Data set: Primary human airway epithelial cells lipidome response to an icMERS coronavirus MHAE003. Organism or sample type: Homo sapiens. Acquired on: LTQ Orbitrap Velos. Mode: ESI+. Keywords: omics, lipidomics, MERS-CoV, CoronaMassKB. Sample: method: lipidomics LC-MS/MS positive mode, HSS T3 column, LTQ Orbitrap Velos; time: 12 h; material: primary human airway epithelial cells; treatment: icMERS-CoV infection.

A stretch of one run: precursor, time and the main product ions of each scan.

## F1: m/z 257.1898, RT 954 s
144.182 17
173.157 22
187.190 45
197.173 27
199.248 19
201.132 100
215.251 66
225.227 18
229.291 31
240.290 27

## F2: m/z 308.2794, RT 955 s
154.180 9
207.213 12
222.253 9
224.241 9
252.219 9
272.281 19
276.283 10
290.318 100
291.339 52
298.999 13

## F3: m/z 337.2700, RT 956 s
123.069 5
149.158 7
209.253 13
263.326 8
281.278 100
282.136 6
291.348 14
301.339 25
307.125 6
320.358 9

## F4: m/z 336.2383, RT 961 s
135.168 12
174.153 8
180.214 10
248.252 14
252.319 35
280.341 47
281.017 10
292.327 15
303.826 11
319.338 100

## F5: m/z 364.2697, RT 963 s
149.190 2
207.231 2
263.218 13
306.316 3
307.281 3
318.173 5
319.315 100
320.358 2
346.430 23
347.360 5

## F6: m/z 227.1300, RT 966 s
89.116 10
121.100 9
133.093 34
139.047 9
151.195 3
163.141 4
165.150 100
165.826 16
209.261 53
210.150 5

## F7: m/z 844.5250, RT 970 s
227.208 100
227.865 11
487.464 8
531.485 5
659.790 19
731.786 4
732.739 3
745.092 5
826.759 9
827.716 50

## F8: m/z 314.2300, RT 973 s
95.086 3
97.101 3
109.101 4
111.117 3
123.117 6
149.060 34
150.063 18
271.283 7
296.263 5
296.295 100

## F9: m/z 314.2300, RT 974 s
150.176 3
185.196 5
212.169 2
214.244 2
223.282 2
269.269 4
279.202 4
282.333 7
295.342 3
297.352 100

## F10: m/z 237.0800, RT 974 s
116.968 52
134.979 8
148.084 1
152.079 2
152.989 2
165.091 1
166.094 2
195.036 100
219.138 1
237.084 11

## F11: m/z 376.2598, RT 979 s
293.357 24
302.216 16
317.377 7
318.385 6
330.383 6
331.372 7
334.370 4
357.398 12
358.371 100
359.302 16

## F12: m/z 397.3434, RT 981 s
149.106 9
275.266 10
337.365 13
341.288 13
351.381 12
365.332 22
369.413 5
378.401 10
379.408 100
380.371 7

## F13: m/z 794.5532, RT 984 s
479.312 2
507.307 2
563.370 86
573.352 1
581.381 11
591.364 3
629.418 6
647.428 100
665.438 19

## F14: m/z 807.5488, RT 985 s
563.370 30
581.381 5
591.365 3
629.419 3
647.428 100
665.438 26
675.423 3
731.485 15
749.496 14
807.547 4

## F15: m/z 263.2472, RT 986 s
135.176 6
147.121 4
149.139 9
151.173 4
161.206 4
179.225 7
193.188 6
207.235 9
245.297 100
246.030 11

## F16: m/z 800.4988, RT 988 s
227.267 100
228.218 5
235.222 3
487.451 11
531.583 6
661.835 2
687.762 4
688.760 7
701.191 5
783.646 58

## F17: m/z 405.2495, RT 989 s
135.066 3
219.124 3
220.107 2
247.119 1
274.168 1
291.194 19
303.182 100
321.192 10
348.144 1
375.252 58

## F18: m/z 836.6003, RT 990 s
207.997 2
563.369 51
581.381 7
591.366 4
629.421 5
647.428 100
665.438 20
675.428 2
731.485 8
749.497 8

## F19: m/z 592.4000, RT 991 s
103.039 100
104.042 21
105.043 13
121.065 8
165.091 10
233.190 8
234.192 5
277.216 10
278.219 9
279.223 7

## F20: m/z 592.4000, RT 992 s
235.276 36
279.321 30
322.388 28
461.403 41
462.424 100
463.415 72
479.588 27
573.874 23
574.598 91
575.581 94

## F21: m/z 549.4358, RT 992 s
138.128 1
140.143 2
227.201 1
283.188 8
365.266 1
395.313 13
437.311 79
477.391 1
534.413 1
549.436 100

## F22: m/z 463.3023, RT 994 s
370.896 29
376.422 6
404.664 8
405.452 100
406.454 14
417.456 14
430.724 5
444.492 15
445.519 80
446.339 41

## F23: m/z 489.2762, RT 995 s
311.275 3
387.452 1
415.353 8
433.359 18
471.446 100
472.352 5

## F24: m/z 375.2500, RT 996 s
259.248 29
274.263 71
275.173 4
291.322 100
292.319 9
317.348 19
318.341 21
319.283 4
331.364 7
357.390 13

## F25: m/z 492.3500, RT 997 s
209.151 9
281.196 12
337.271 9
362.159 8
363.274 100
364.278 65
379.270 11
380.275 11
393.322 10
418.222 14

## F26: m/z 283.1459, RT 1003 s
123.144 18
151.193 26
177.220 15
211.263 16
212.253 9
227.260 100
228.156 7
241.276 12
252.221 5
266.334 26

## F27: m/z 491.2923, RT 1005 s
363.383 20
379.380 3
417.346 25
419.383 3
433.521 1
435.337 22
473.395 100
474.088 6

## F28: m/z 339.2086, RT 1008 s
149.118 1
217.249 5
283.232 100
283.905 11
285.349 1

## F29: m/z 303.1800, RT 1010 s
189.207 3
190.814 34
201.196 4
219.263 14
233.266 5
245.269 4
246.911 100
257.319 10
261.319 4
285.316 36

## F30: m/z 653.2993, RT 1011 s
541.313 21
551.539 1
579.418 11
581.442 2
597.386 100
598.138 5
607.473 1
634.822 1
635.535 9

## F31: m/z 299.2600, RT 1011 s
149.148 9
177.225 9
199.227 5
200.124 10
215.275 9
243.305 18
255.288 8
257.266 10
281.310 100
282.339 67

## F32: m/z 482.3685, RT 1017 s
340.413 2
341.391 7
419.363 3
437.524 3
447.506 2
450.520 1
463.543 4
464.661 16
465.505 100
466.412 2

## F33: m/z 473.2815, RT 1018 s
219.221 47
343.277 17
344.294 6
351.212 5
361.369 6
415.442 6
417.367 100
427.392 7
455.496 33
456.438 7

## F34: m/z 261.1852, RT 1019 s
135.172 46
139.175 13
149.120 56
163.181 81
177.227 100
191.225 46
201.103 5
203.218 8
217.263 12
244.078 13

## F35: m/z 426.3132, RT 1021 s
210.218 8
260.320 10
339.311 19
367.447 5
369.833 8
381.221 36
394.470 6
408.470 100
409.426 83
417.286 5

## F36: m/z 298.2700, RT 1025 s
139.120 29
161.207 12
168.193 10
170.084 11
183.218 29
184.188 10
186.141 12
207.214 24
224.803 12
281.992 100

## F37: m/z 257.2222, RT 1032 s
96.119 4
144.187 100
155.158 12
170.180 97
171.031 4
187.191 9
197.212 4
201.195 10
229.262 4
239.294 24

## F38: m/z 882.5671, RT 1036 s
298.257 13
385.368 9
467.467 23
499.445 22
581.524 100
585.558 6
668.706 21
750.768 25
782.731 45
865.804 8

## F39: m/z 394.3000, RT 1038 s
205.171 100
205.841 13
281.351 1
310.302 3
336.378 4
338.365 3
349.424 3
376.428 25
377.424 49
378.270 1

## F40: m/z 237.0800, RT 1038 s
116.968 52
134.979 8
152.989 2
195.036 100
219.138 2
237.083 12

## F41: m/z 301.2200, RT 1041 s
149.146 19
151.156 9
163.171 9
189.226 11
217.208 29
243.262 13
245.304 65
255.283 28
264.112 19
283.321 100

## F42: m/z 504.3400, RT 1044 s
209.227 6
210.211 5
235.248 6
236.234 5
373.370 43
374.353 100
375.331 44
485.690 5
486.502 34
487.497 21

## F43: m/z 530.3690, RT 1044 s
235.108 12
336.372 19
359.413 11
373.297 87
375.432 14
403.437 21
404.470 39
485.451 100
512.552 41
513.541 12

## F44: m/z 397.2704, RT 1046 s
149.085 8
219.239 9
271.284 17
275.282 34
323.393 12
337.396 18
341.353 40
361.405 13
379.439 100
380.416 7

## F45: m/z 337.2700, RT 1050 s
149.191 53
189.166 28
207.223 29
215.272 64
235.277 28
239.288 26
277.253 66
279.317 44
281.276 100
295.295 40

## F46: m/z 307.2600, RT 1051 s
123.162 60
149.164 51
153.176 35
223.246 34
231.285 43
235.280 85
237.254 41
249.307 100
251.252 55
271.282 86

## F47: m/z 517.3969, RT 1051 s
362.266 2
363.274 9
364.282 4
388.282 7
390.298 3
431.337 100
444.345 3
461.335 10
487.399 11
517.397 86

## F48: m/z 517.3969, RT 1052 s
360.410 4
362.442 12
363.434 10
388.461 3
432.524 6
444.531 6
461.509 51
487.574 100
499.557 16
500.597 4

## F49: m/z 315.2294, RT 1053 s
149.156 64
149.976 18
189.235 29
233.266 100
245.245 40
259.323 78
273.186 58
287.325 57
287.997 16
306.671 27

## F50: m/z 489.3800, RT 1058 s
105.070 26
119.049 3
140.107 2
233.117 1
335.256 1
362.230 1
377.254 18
474.356 1
489.379 100

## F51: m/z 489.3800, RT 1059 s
229.148 4
233.200 4
293.180 9
369.304 9
377.381 100
378.218 3
383.318 11
433.436 3
471.510 10
474.494 4

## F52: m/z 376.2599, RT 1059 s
209.264 37
257.172 20
290.706 14
293.339 100
294.039 26
297.265 25
302.360 69
316.377 27
317.389 15
329.708 14

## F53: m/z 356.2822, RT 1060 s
268.280 100
269.068 5
282.286 1
283.350 4
298.288 4
300.332 3
313.336 6
338.411 15
339.348 9
341.342 7

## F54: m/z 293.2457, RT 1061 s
123.118 33
137.182 19
151.119 32
155.198 15
179.221 17
191.234 55
209.263 66
219.254 30
223.191 42
257.320 100

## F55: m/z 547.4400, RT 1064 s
133.086 3
281.196 2
349.259 45
393.321 10
434.372 3
435.319 21
444.381 3
461.384 91
474.391 3
547.444 100

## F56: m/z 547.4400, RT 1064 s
282.261 3
349.351 25
394.426 3
435.453 42
461.514 100
474.549 3
491.534 3
517.595 4
529.520 8
530.513 16

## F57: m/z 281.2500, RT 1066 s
137.097 53
147.137 15
151.158 52
163.175 32
169.181 44
179.183 48
205.203 50
206.205 22
207.253 59
264.282 100

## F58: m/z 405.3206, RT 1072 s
251.298 100
303.289 16
304.272 7
331.342 20
333.393 25
349.309 8
375.453 7
387.429 55
388.373 8
390.408 25

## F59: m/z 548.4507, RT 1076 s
138.128 1
281.196 4
282.201 2
393.322 7
394.327 9
395.332 2
436.327 15
437.331 9
476.407 1
548.452 100

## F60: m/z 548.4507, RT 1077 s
281.306 12
282.289 4
393.482 21
395.483 3
435.861 3
436.511 100
437.474 38
462.558 5
463.546 3
540.423 3

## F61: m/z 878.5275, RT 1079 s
271.176 64
385.263 24
498.834 7
499.550 7
746.857 9
801.764 9
842.466 8
843.633 100
860.714 9
861.837 23

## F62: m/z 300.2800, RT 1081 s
140.143 51
141.149 2
239.237 47
263.733 15
264.233 3
272.286 2
282.279 4
282.315 5
291.764 2
300.276 100

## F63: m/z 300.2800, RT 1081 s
161.098 4
211.249 5
216.221 9
231.005 5
244.248 23
258.287 8
263.793 100
266.289 6
283.346 24
292.056 45

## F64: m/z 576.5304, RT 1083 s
140.143 25
233.153 1
325.271 3
352.282 5
437.397 8
464.407 28
576.534 100

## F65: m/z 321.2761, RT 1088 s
123.156 7
139.168 2
149.111 4
151.124 5
177.188 2
209.249 100
233.250 2
237.257 4
303.321 51
304.261 4

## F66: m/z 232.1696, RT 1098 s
92.870 11
95.134 10
150.193 14
160.209 16
176.222 100
186.912 26
211.881 51
215.272 44
220.163 17
224.149 25

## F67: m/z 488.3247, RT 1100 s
425.517 34
428.517 9
429.428 10
431.710 14
442.530 19
444.539 10
453.485 12
456.464 10
470.552 100
471.466 57

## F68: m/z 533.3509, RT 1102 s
195.119 22
392.966 13
421.478 12
471.772 12
473.392 12
475.582 17
477.487 15
488.534 22
515.582 100
516.561 29

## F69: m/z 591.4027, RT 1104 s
436.443 2
478.505 14
479.565 12
517.557 2
531.619 5
533.451 100
535.353 2
546.521 2
573.639 15
574.580 15

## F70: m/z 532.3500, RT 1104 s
391.478 19
420.514 22
421.403 14
469.568 22
472.540 13
474.557 14
487.545 57
497.608 16
514.618 100
515.525 78

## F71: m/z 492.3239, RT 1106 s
379.438 3
380.392 18
381.394 8
393.193 23
393.988 5
433.462 8
435.412 4
474.580 4
475.533 37
476.442 100

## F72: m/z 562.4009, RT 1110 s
123.078 2
123.117 3
140.144 4
216.120 2
296.219 8
324.680 2
441.139 2
450.343 100
505.412 4
544.324 2

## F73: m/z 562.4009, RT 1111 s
449.549 8
450.457 100
476.565 4
499.380 5
505.746 9
516.522 4
517.542 5
543.698 6
544.562 36
545.504 16

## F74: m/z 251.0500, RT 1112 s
123.091 14
149.086 7
154.176 30
163.144 7
175.125 10
194.215 16
195.189 8
209.209 14
233.241 100
234.217 7

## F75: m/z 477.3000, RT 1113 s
363.343 2
364.288 7
365.267 11
419.363 8
420.382 46
421.357 100
441.485 1
458.493 2
459.456 11
460.428 2

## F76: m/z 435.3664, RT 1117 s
138.128 2
140.107 3
169.120 8
267.042 2
281.245 18
323.105 6
323.243 56
363.323 3
379.167 4
435.368 100

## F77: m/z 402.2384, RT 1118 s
318.277 100
342.390 9
345.254 10
346.183 14
356.442 9
357.431 20
367.399 12
383.420 57
384.387 75
385.422 29

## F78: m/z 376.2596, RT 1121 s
209.230 8
233.280 4
291.317 14
292.274 38
293.342 28
302.333 17
318.325 11
344.412 10
358.406 100
359.327 11

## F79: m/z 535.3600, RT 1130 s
423.470 6
475.440 100
476.543 10
479.587 7
489.669 4
493.368 4
499.660 4
516.585 5
517.614 32
518.585 5

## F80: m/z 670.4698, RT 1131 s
195.031 76
196.205 100
557.596 13
558.591 15
607.624 19
611.648 15
625.576 21
635.560 21
652.625 48
653.574 66

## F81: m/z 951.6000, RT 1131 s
106.910 1
133.086 6
255.232 100
256.235 37
308.110 1
338.103 1
363.175 3
364.170 2
492.495 1
919.280 1

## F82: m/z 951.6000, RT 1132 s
363.332 49
364.345 47
365.368 17
419.380 35
420.404 48
475.512 61
476.510 87
477.491 53
933.880 100
934.901 61

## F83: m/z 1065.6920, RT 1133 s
591.722 44
842.094 25
859.817 24
880.664 23
1005.768 100
1007.889 32
1033.811 42
1047.825 58
1048.933 51
1051.352 29

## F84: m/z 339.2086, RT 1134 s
95.129 12
113.149 10
123.121 14
149.125 27
247.164 17
255.192 36
283.275 100
297.368 15
305.218 11
311.324 25

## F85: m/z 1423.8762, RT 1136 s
951.145 51
1018.841 43
1037.917 59
1050.079 66
1261.336 37
1285.581 44
1365.421 42
1377.792 37
1395.143 100
1407.160 35

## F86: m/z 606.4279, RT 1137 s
465.528 26
492.568 29
493.559 100
494.515 58
550.580 16
577.702 14
578.690 17
588.621 75
589.569 67
597.664 27

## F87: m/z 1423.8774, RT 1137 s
606.808 43
911.551 48
932.149 43
948.677 100
949.884 73
1215.565 41
1282.085 43
1289.942 38
1380.612 36
1390.920 75

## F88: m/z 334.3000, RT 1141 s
83.052 12
95.112 4
113.137 52
131.115 100
131.828 5
137.121 3
194.139 5
212.258 5
306.367 2
316.369 37

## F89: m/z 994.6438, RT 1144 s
519.417 85
520.474 100
848.572 1
883.009 5
907.954 2
931.913 2
958.955 1
960.001 3
976.838 5
977.875 2

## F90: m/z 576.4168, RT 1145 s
436.508 15
462.545 10
463.569 38
464.509 100
477.482 17
502.608 9
548.658 41
557.677 12
558.609 59
559.588 33

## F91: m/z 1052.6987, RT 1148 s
388.407 26
750.810 31
751.890 24
833.505 25
859.737 51
893.743 28
894.771 83
910.754 100
983.888 31
1035.105 22

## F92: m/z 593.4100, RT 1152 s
480.505 18
481.465 9
533.599 9
534.516 21
535.494 100
537.304 8
574.727 6
575.669 34
582.068 9
584.911 13

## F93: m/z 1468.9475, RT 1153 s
993.900 35
994.946 86
995.831 100
996.846 15
1353.801 22
1366.422 17
1374.241 15
1413.270 27
1414.186 19
1464.500 24

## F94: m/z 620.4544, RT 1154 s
184.074 38
331.155 23
410.273 59
417.279 22
466.347 48
508.347 100
522.399 70
553.285 24
562.433 27
602.468 45

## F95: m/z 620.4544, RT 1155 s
508.455 53
522.599 5
535.384 7
557.580 5
562.616 12
564.766 10
565.390 100
584.623 4
602.624 29
603.598 13

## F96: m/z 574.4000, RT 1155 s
461.523 5
462.548 36
475.423 100
476.145 6
513.398 8
514.453 9
517.409 10
518.393 7
556.591 12
557.588 71

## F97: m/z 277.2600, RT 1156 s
149.144 17
165.174 12
203.166 12
207.243 13
219.270 11
221.235 15
231.217 12
233.233 17
235.250 11
259.256 100

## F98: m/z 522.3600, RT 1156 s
140.144 21
255.193 32
256.153 9
364.176 23
365.178 28
367.319 14
368.277 12
368.323 8
409.318 53
410.320 100

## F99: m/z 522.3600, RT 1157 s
409.486 45
410.455 30
420.388 6
421.452 12
475.565 5
476.526 31
477.474 100
478.301 4
504.655 8
505.588 2

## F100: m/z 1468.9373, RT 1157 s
993.854 56
994.951 100
1012.527 23
1147.844 21
1347.397 20
1386.758 21
1397.874 16
1399.499 11
1412.117 13
1413.356 27
